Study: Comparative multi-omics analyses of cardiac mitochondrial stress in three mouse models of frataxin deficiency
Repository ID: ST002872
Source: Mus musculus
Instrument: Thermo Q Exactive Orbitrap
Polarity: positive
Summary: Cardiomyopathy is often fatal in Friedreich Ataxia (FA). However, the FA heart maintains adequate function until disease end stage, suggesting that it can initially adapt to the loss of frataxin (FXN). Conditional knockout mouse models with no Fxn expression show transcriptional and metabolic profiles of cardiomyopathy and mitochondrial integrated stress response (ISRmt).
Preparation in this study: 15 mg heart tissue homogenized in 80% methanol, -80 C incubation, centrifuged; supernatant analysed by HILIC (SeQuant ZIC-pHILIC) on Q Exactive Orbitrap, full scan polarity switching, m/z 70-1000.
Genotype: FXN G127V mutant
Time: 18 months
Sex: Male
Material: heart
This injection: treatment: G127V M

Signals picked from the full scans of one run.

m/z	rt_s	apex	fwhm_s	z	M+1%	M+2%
212.104	452	2.4e4	15	-	-	-
420.970	452	2.4e4	9	-	-	-
288.031	452	2.3e4	14	-	-	-
325.019	452	2.3e4	12	-	-	-
189.123	452	2.3e4	16	-	-	-
247.004	453	1.5e5	18	1	15	-
179.995	453	6.3e4	61	-	-	-
223.042	453	4.2e4	22	-	-	-
208.025	453	3.8e4	37	-	-	-
307.063	453	3.3e4	49	-	-	-
130.123	453	3.2e4	62	-	-	-
141.005	453	2.9e4	45	-	-	-
151.050	453	2.2e4	60	-	-	-
186.995	454	4.8e4	41	-	-	-
174.113	454	3.8e4	55	-	-	-
160.037	454	3.2e4	21	-	-	-
282.014	454	2.8e4	16	-	-	-
224.979	454	2.7e4	16	-	-	-
165.066	454	2.4e4	21	-	-	-
297.007	456	6.6e4	22	-	-	-
379.994	456	5.0e4	22	-	-	-
338.968	456	4.2e4	16	-	-	-
156.138	456	3.8e4	91	-	-	-
178.036	456	2.4e4	12	-	-	-
211.996	456	2.3e4	8	-	-	-
229.138	458	2.5e4	6	-	-	-
106.046	458	2.4e4	31	-	-	-
141.066	459	2.0e5	16	-	-	-
196.108	459	1.3e5	18	-	-	-
101.071	459	1.0e5	106	-	-	-
151.087	459	7.9e4	50	-	-	-
122.547	459	7.2e4	5	-	-	-
307.008	459	6.6e4	13	-	-	-
291.030	459	5.7e4	14	-	-	-
227.139	459	4.5e4	44	-	-	-
228.072	459	3.3e4	12	-	-	-
178.086	459	3.1e4	21	-	-	-
155.045	459	3.0e4	48	-	-	-
101.107	459	2.7e4	8	-	-	-
195.088	459	2.5e4	56	-	-	-
243.160	459	2.5e4	8	-	-	-
147.092	459	2.4e4	46	-	-	-
252.051	459	2.4e4	9	-	-	-
250.054	461	1.3e5	14	-	-	-
367.016	461	4.8e4	13	-	-	-
284.029	461	3.5e4	13	-	-	-
229.173	461	2.5e4	17	-	-	-
199.108	461	2.3e4	31	-	-	-
382.994	461	2.3e4	6	-	-	-
208.133	461	2.3e4	28	-	-	-
266.031	462	1.5e5	14	-	-	-
118.065	462	6.3e4	21	-	-	-
149.019	462	5.5e4	13	-	-	-
326.040	462	4.5e4	14	-	-	-
304.070	462	4.3e4	14	-	-	-
130.061	462	3.2e4	56	-	-	-
244.049	462	3.0e4	10	-	-	-
342.017	462	2.8e4	10	-	-	-
144.081	463	9.0e4	18	-	-	-
199.001	463	8.8e4	54	-	-	-
249.061	463	7.9e4	15	-	-	-
287.087	463	6.1e4	17	-	-	-
326.083	463	5.2e4	17	-	-	-
247.067	463	4.0e4	17	-	-	-
170.060	463	3.6e4	17	-	-	-
309.069	463	2.9e4	17	-	-	-
222.044	463	2.4e4	19	-	-	-
135.092	463	2.3e4	25	-	-	-
292.175	465	2.8e5	13	1	19	-
303.065	465	9.4e4	18	-	-	-
342.061	465	6.3e4	14	-	-	-
325.047	465	3.1e4	10	-	-	-
328.114	465	3.0e4	13	-	-	-
181.022	465	3.0e4	15	-	-	-
685.203	465	2.8e4	59	-	-	-
128.046	465	2.8e4	38	-	-	-
284.071	465	2.6e4	12	-	-	-
366.074	465	2.4e4	12	-	-	-
196.035	465	2.4e4	42	-	-	-
194.102	466	2.2e5	12	-	-	-
146.060	466	1.4e5	18	-	-	-
176.092	466	1.2e5	15	-	-	-
282.049	466	8.9e4	10	-	-	-
487.179	466	6.7e4	9	-	-	-
150.052	466	5.7e4	14	-	-	-
392.095	466	5.1e4	10	-	-	-
151.056	466	3.7e4	13	-	-	-
383.087	466	3.6e4	13	-	-	-
288.093	466	3.1e4	15	-	-	-
193.002	466	3.0e4	85	-	-	-
365.128	466	2.8e4	9	-	-	-
127.061	466	2.7e4	54	-	-	-
191.082	466	2.5e4	80	-	-	-
176.071	466	2.5e4	44	-	-	-
232.049	467	2.4e5	15	1	15	15
104.053	467	2.2e5	14	-	-	-
230.140	467	9.5e4	72	-	-	-
159.092	467	7.1e4	13	-	-	-
151.058	467	6.0e4	13	-	-	-
158.081	467	5.8e4	45	-	-	-
352.011	467	4.9e4	14	-	-	-
198.168	467	3.9e4	96	-	-	-
132.081	467	3.4e4	12	-	-	-
114.070	467	3.4e4	21	-	-	-
204.133	467	3.2e4	27	-	-	-
298.057	467	2.8e4	9	-	-	-
344.092	467	2.6e4	10	-	-	-
220.118	468	2.8e5	14	1	12	-
302.146	468	2.1e5	12	1	13	-
289.053	468	1.5e5	14	-	-	-
311.035	468	1.2e5	15	-	-	-
194.022	468	1.1e5	14	-	-	-
123.092	468	6.3e4	41	-	-	-
273.075	468	6.1e4	13	-	-	-
359.038	468	5.8e4	10	-	-	-
337.056	468	5.3e4	9	-	-	-
307.044	468	4.1e4	10	-	-	-
327.008	468	2.6e4	23	-	-	-
148.133	468	2.5e4	10	-	-	-
222.065	468	2.4e4	13	-	-	-
160.076	468	2.4e4	28	-	-	-
254.031	470	1.5e5	15	-	-	-
138.091	470	1.3e5	28	-	-	-
270.058	470	1.3e5	15	-	-	-
224.113	470	1.1e5	18	-	-	-
314.009	470	4.9e4	14	-	-	-
270.008	470	4.4e4	15	-	-	-
117.113	470	3.6e4	49	-	-	-
321.079	470	3.3e4	9	-	-	-
343.061	470	3.2e4	12	-	-	-
256.028	470	3.2e4	14	-	-	-
202.015	470	3.1e4	13	-	-	-
227.061	470	2.4e4	38	-	-	-
125.025	470	2.2e4	17	-	-	-
248.027	471	7.5e4	15	-	-	-
295.057	471	4.5e4	12	-	-	-
223.996	471	3.7e4	17	-	-	-
83.063	471	3.4e4	32	-	-	-
114.070	471	3.3e4	12	-	-	-
322.006	471	3.0e4	5	-	-	-
158.118	472	4.0e4	60	-	-	-
174.039	474	4.4e4	10	-	-	-
336.034	474	4.2e4	15	-	-	-
153.090	474	3.6e4	59	-	-	-
412.020	474	2.6e4	9	-	-	-
160.108	474	2.6e4	22	-	-	-
103.123	476	4.7e4	24	-	-	-
175.108	476	2.6e4	27	-	-	-
206.992	476	2.6e4	44	-	-	-
353.001	479	6.0e4	28	-	-	-
188.128	479	4.2e4	44	-	-	-
145.134	479	3.6e4	52	-	-	-
154.086	479	3.1e4	74	-	-	-
148.061	479	2.3e4	8	-	-	-
200.122	480	1.5e5	14	-	-	-
129.102	480	1.2e5	36	-	-	-
368.978	480	3.9e4	25	-	-	-
201.052	480	2.6e4	8	-	-	-
195.011	481	5.7e4	23	-	-	-
150.078	481	3.5e4	72	-	-	-
266.093	481	3.5e4	14	-	-	-
205.104	481	3.1e4	14	-	-	-
250.981	481	2.8e4	17	-	-	-
216.993	481	2.3e4	16	-	-	-
227.086	483	1.4e5	19	-	-	-
131.082	483	1.3e5	84	-	-	-
282.120	483	1.2e5	19	-	-	-
353.051	483	8.0e4	23	-	-	-
323.003	483	5.2e4	19	-	-	-
141.048	483	4.4e4	14	-	-	-
259.122	483	3.9e4	14	-	-	-
198.124	483	2.9e4	16	-	-	-
229.173	483	2.6e4	21	-	-	-
374.995	483	2.2e4	16	-	-	-
252.016	484	2.1e5	21	-	-	-
292.992	484	1.2e5	21	-	-	-
383.011	484	9.9e4	20	-	-	-
193.118	484	7.4e4	16	-	-	-
302.117	484	7.3e4	14	-	-	-
307.025	484	7.2e4	17	-	-	-
398.989	484	4.7e4	20	-	-	-
327.018	484	4.2e4	23	-	-	-
295.063	484	3.6e4	18	-	-	-
197.961	484	3.5e4	26	-	-	-
235.004	484	3.1e4	19	-	-	-
359.018	484	2.9e4	16	-	-	-
330.035	484	2.7e4	20	-	-	-
344.985	484	2.6e4	28	-	-	-
367.034	484	2.5e4	14	-	-	-
302.974	484	2.4e4	9	-	-	-
277.015	485	9.7e4	21	-	-	-
339.133	485	4.5e4	14	-	-	-
211.039	485	4.5e4	19	-	-	-
305.163	485	3.6e4	15	-	-	-
465.014	485	3.3e4	16	-	-	-
180.066	485	3.1e4	71	-	-	-
156.066	485	2.5e4	25	-	-	-
147.077	485	2.4e4	44	-	-	-
163.087	485	2.4e4	16	-	-	-
89.115	485	2.4e4	27	-	-	-
355.030	485	2.2e4	15	-	-	-
135.003	486	1.5e5	23	-	-	-
120.102	486	1.2e5	19	-	-	-
160.133	486	9.2e4	18	-	-	-
128.082	486	3.5e4	91	-	-	-
111.092	486	3.3e4	71	-	-	-
228.090	486	2.6e4	11	-	-	-
80.948	486	2.4e4	28	-	-	-
190.107	487	7.5e4	84	-	-	-
194.085	487	5.9e4	84	-	-	-
168.066	487	5.0e4	71	-	-	-
213.123	487	3.9e4	63	-	-	-
413.021	487	2.9e4	18	-	-	-
282.025	487	2.8e4	16	-	-	-
311.040	489	7.3e4	23	-	-	-
369.028	489	5.9e4	23	-	-	-
159.100	489	4.3e4	101	-	-	-
252.065	489	4.2e4	19	-	-	-
312.024	489	2.9e4	16	-	-	-
166.108	490	1.4e5	15	-	-	-
328.002	490	4.5e4	21	-	-	-
238.036	490	4.4e4	23	-	-	-
144.138	490	3.5e4	86	-	-	-
94.045	490	3.2e4	45	-	-	-
358.012	490	2.8e4	15	-	-	-
269.081	490	2.8e4	12	-	-	-
372.045	490	2.7e4	16	-	-	-
235.092	490	2.7e4	12	-	-	-
371.008	490	2.3e4	19	-	-	-
155.082	491	7.6e4	38	-	-	-
144.982	491	6.1e4	89	-	-	-
230.033	491	4.7e4	19	-	-	-
217.119	491	4.4e4	17	-	-	-
177.131	491	4.2e4	21	-	-	-
112.087	491	3.4e4	71	-	-	-
165.044	491	2.5e4	24	-	-	-
142.061	491	2.3e4	15	-	-	-
94.065	492	2.8e5	22	-	-	-
187.108	492	1.4e5	14	-	-	-
182.118	492	1.4e5	43	-	-	-
158.165	492	8.8e4	65	-	-	-
212.128	492	6.4e4	32	-	-	-
172.119	492	5.4e4	41	-	-	-
172.133	492	3.9e4	47	-	-	-
182.081	492	3.5e4	65	-	-	-
134.071	492	3.5e4	49	-	-	-
114.070	492	2.9e4	17	-	-	-
210.112	492	2.8e4	30	-	-	-
183.092	492	2.7e4	27	-	-	-
229.136	492	2.5e4	16	-	-	-
98.060	492	2.4e4	59	-	-	-
192.066	492	2.3e4	25	-	-	-
137.107	492	2.3e4	9	-	-	-
103.087	494	5.9e4	81	-	-	-
147.169	494	2.8e4	56	-	-	-
216.123	495	1.2e5	16	-	-	-
257.074	495	7.8e4	19	-	-	-
271.064	495	3.2e4	12	-	-	-
113.060	495	2.3e4	33	-	-	-
148.061	495	2.3e4	11	-	-	-
206.046	496	9.9e4	15	-	-	-
265.059	496	9.5e4	14	-	-	-
249.082	496	8.5e4	14	-	-	-
228.028	496	3.7e4	15	-	-	-
219.134	496	3.6e4	12	-	-	-
165.058	496	2.8e4	12	-	-	-
141.102	496	2.6e4	74	-	-	-
287.042	496	2.5e4	10	-	-	-
304.062	497	5.2e4	15	-	-	-
320.040	497	4.5e4	14	-	-	-
410.059	497	2.4e4	6	-	-	-
186.034	497	2.3e4	14	-	-	-
189.073	499	1.7e5	11	-	-	-
263.085	499	1.3e5	16	-	-	-
279.063	499	1.0e5	14	-	-	-
246.095	499	5.4e4	16	-	-	-
243.101	499	3.1e4	10	-	-	-
416.373	499	2.5e4	16	-	-	-
159.113	500	1.7e5	55	-	-	-
215.223	500	1.3e5	85	-	-	-
215.139	500	1.2e5	15	-	-	-
116.065	500	6.3e4	11	-	-	-
227.223	500	5.7e4	67	-	-	-
89.107	500	4.8e4	25	-	-	-
214.056	500	4.6e4	20	-	-	-
267.134	500	4.3e4	7	-	-	-
301.106	500	4.1e4	10	-	-	-
172.116	500	3.3e4	75	-	-	-
241.167	500	3.2e4	12	-	-	-
114.070	500	3.2e4	14	-	-	-
129.139	500	2.9e4	67	-	-	-
165.066	500	2.9e4	35	-	-	-
136.039	500	2.9e4	92	-	-	-
263.136	500	2.8e4	9	-	-	-
265.083	500	2.5e4	9	-	-	-
832.239	500	2.5e4	16	-	-	-
245.149	500	2.4e4	14	-	-	-
170.118	500	2.3e4	19	-	-	-
192.074	501	1.7e5	11	-	-	-
257.081	501	1.1e5	14	-	-	-
99.055	501	6.2e4	92	-	-	-
162.050	501	6.0e4	11	-	-	-
119.083	501	3.9e4	11	-	-	-
171.090	501	3.8e4	9	-	-	-
160.144	501	3.7e4	12	-	-	-
242.152	501	3.7e4	12	-	-	-
314.139	501	2.8e4	5	-	-	-
76.076	501	2.3e4	30	-	-	-
234.077	502	2.2e5	21	-	-	-
104.992	502	1.7e5	93	-	-	-
250.051	502	4.7e4	11	-	-	-
312.123	502	4.4e4	9	-	-	-
125.090	502	4.3e4	26	-	-	-
186.087	502	4.2e4	11	-	-	-
277.090	502	4.0e4	9	-	-	-
116.064	502	3.6e4	11	-	-	-
380.048	502	3.5e4	15	-	-	-
260.098	502	2.9e4	9	-	-	-
334.105	502	2.7e4	9	-	-	-
287.117	502	2.5e4	9	-	-	-
119.016	502	2.5e4	9	-	-	-
211.097	502	2.5e4	52	-	-	-
136.048	502	2.3e4	12	-	-	-
355.048	502	2.3e4	10	-	-	-
181.039	502	2.2e4	6	-	-	-
203.223	504	1.0e5	59	-	-	-
268.061	504	3.9e4	11	-	-	-
339.071	504	3.2e4	10	-	-	-
252.083	504	2.9e4	10	-	-	-
107.070	504	2.9e4	76	-	-	-
75.055	504	2.7e4	58	-	-	-
83.057	504	2.6e4	7	-	-	-
205.119	505	2.9e5	12	-	-	-
70.065	505	2.4e5	12	-	-	-
322.055	505	2.1e5	10	-	-	-
277.047	505	1.0e5	16	-	-	-
214.039	505	9.8e4	14	-	-	-
174.149	505	8.4e4	14	-	-	-
164.092	505	5.8e4	14	-	-	-
198.087	505	4.1e4	12	-	-	-
286.033	505	4.0e4	15	-	-	-
176.165	505	3.5e4	19	-	-	-
328.063	505	3.1e4	11	-	-	-
378.032	505	2.9e4	12	-	-	-
114.070	505	2.8e4	10	-	-	-
122.071	505	2.3e4	14	-	-	-
239.088	506	2.7e5	15	1	17	18
299.119	506	1.8e5	10	-	-	-
157.097	506	1.0e5	16	-	-	-
241.079	506	5.8e4	14	-	-	-
347.107	506	5.7e4	12	-	-	-
170.081	506	4.1e4	17	-	-	-
407.116	506	3.6e4	9	-	-	-
193.144	506	3.2e4	85	-	-	-
318.024	506	2.9e4	11	-	-	-
139.998	506	2.9e4	49	-	-	-
258.083	506	2.7e4	14	-	-	-
127.062	506	2.5e4	10	-	-	-
196.004	506	2.4e4	16	-	-	-
219.098	507	1.7e5	11	-	-	-
261.070	507	9.8e4	16	-	-	-
274.059	507	3.7e4	11	-	-	-
220.043	507	3.5e4	16	-	-	-
392.148	507	2.9e4	10	-	-	-
199.108	507	2.7e4	40	-	-	-
224.088	509	1.0e5	37	-	-	-
109.076	509	5.8e4	40	-	-	-
198.061	509	5.0e4	12	-	-	-
295.045	509	4.9e4	15	-	-	-
423.094	509	4.5e4	15	-	-	-
688.156	509	4.3e4	11	-	-	-
182.093	509	3.8e4	21	-	-	-
302.046	509	3.6e4	11	-	-	-
141.005	509	3.4e4	42	-	-	-
206.067	509	3.1e4	76	-	-	-
175.023	509	2.7e4	9	-	-	-
337.055	509	2.6e4	7	-	-	-
104.111	510	2.1e5	17	-	-	-
124.024	510	1.9e5	147	-	-	-
185.021	510	1.8e5	138	-	-	-
227.070	510	1.2e5	96	-	-	-
280.139	510	9.7e4	15	-	-	-
258.040	510	9.1e4	9	-	-	-
104.102	510	8.5e4	17	-	-	-
175.108	510	7.6e4	14	-	-	-
181.015	510	5.0e4	27	-	-	-
262.128	510	4.6e4	11	-	-	-
148.114	510	4.5e4	16	-	-	-
145.097	510	4.1e4	96	-	-	-
201.124	510	3.9e4	77	-	-	-
299.066	510	3.5e4	5	-	-	-
243.065	510	2.7e4	7	-	-	-
212.986	510	2.4e4	11	-	-	-
104.110	511	1.8e5	14	-	-	-
226.073	511	7.7e4	87	-	-	-
317.084	511	4.1e4	15	-	-	-
242.062	511	3.6e4	12	-	-	-
259.190	511	3.6e4	90	-	-	-
158.996	511	3.3e4	22	-	-	-
128.046	511	2.8e4	11	-	-	-
